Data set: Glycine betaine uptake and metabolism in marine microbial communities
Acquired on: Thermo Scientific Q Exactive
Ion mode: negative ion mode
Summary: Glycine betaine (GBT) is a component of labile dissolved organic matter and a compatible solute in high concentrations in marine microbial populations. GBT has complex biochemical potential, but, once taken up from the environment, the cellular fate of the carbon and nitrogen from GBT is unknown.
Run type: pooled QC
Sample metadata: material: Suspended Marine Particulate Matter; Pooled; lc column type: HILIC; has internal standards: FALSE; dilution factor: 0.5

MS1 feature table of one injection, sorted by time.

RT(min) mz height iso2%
12.82 186.078 1.9e5 -
12.84 105.935 5.9e5 -
12.86 111.055 1.2e5 -
12.86 100.039 9.7e4 -
12.89 107.043 1.9e5 -
12.89 133.051 1.9e5 -
12.89 60.973 1.7e5 -
12.92 114.935 2.6e5 -
12.92 156.942 2.0e5 -
12.92 117.018 1.5e5 -
12.92 115.002 1.2e5 -
12.93 560.876 1.5e5 -
12.93 147.067 1.2e5 -
12.98 145.051 4.9e5 -
12.98 65.013 4.5e5 -
12.98 82.029 3.6e5 -
12.98 92.024 3.5e5 -
12.98 136.051 3.2e5 -
12.98 123.055 3.0e5 -
12.98 81.045 2.6e5 -
12.98 95.024 2.3e5 -
12.98 111.055 2.2e5 -
12.98 124.051 2.1e5 -
12.98 150.066 1.9e5 -
12.98 177.077 1.6e5 -
13.00 60.957 2.2e5 -
13.00 61.010 1.9e5 -
13.00 99.019 1.7e5 -
13.01 122.035 1.9e5 -
13.03 131.035 3.3e5 -
13.03 214.081 2.5e5 -
13.03 130.040 2.4e5 -
13.03 118.040 2.4e5 -
13.03 238.949 2.1e5 -
13.03 175.062 2.0e5 -
13.03 162.066 1.8e5 -
13.03 189.078 1.5e5 -
13.03 121.040 9.7e4 -
13.04 140.965 3.0e5 -
13.04 227.829 2.3e5 -
13.04 114.019 1.5e5 -
13.07 60.870 6.7e5 -
13.07 76.990 2.3e5 -
13.07 68.013 2.2e5 -
13.07 163.062 2.2e5 -
13.07 228.932 1.1e5 -
13.09 65.013 2.1e5 -
13.09 87.019 1.8e5 -
13.10 132.983 3.0e5 -
13.10 148.961 1.5e5 -
13.12 171.991 3.4e5 -
13.12 61.998 1.9e5 -
13.12 129.091 1.3e5 -
13.14 117.018 1.5e5 -
13.14 256.911 1.5e5 -
13.15 60.869 6.0e5 -
13.15 180.957 4.5e5 -
13.15 222.915 1.2e5 -
13.15 107.024 9.5e4 -
13.21 237.124 1.1e5 -
13.23 80.011 1.8e5 -
13.23 213.073 1.6e5 -
13.23 141.001 8.5e4 -
13.24 60.947 4.5e5 -
13.24 116.933 1.3e5 -
13.24 98.966 1.2e5 -
13.24 99.019 9.7e4 -
13.26 61.036 3.3e5 -
13.28 110.035 1.0e5 -
13.29 172.957 1.6e5 -
13.29 138.019 1.3e5 -
13.31 72.008 1.6e5 -
13.31 60.974 1.4e5 -
13.31 115.039 1.4e5 -
13.34 61.003 3.6e5 -
13.34 159.067 1.8e5 -
13.37 63.999 1.6e5 -
13.37 105.935 1.5e5 -
13.39 61.008 1.9e5 -
13.40 75.993 2.2e5 -
13.40 117.018 1.7e5 -
13.40 237.124 1.2e5 -
13.43 60.957 3.9e5 -
13.43 158.934 1.6e5 -
13.43 124.051 1.6e5 -
13.45 87.008 2.5e5 -
13.45 176.932 2.1e5 -
13.45 242.904 1.1e5 -
13.46 227.828 1.5e5 -
13.46 100.039 1.0e5 -
13.48 78.918 9.8e4 -
13.49 68.013 3.4e5 -
13.49 213.073 1.8e5 -
13.49 111.055 1.7e5 -
13.51 145.051 6.3e5 -
13.51 107.024 1.5e5 -
13.51 278.872 1.1e5 -
13.53 95.024 1.7e5 -
13.53 164.035 7.4e4 -
13.54 130.040 4.6e5 -
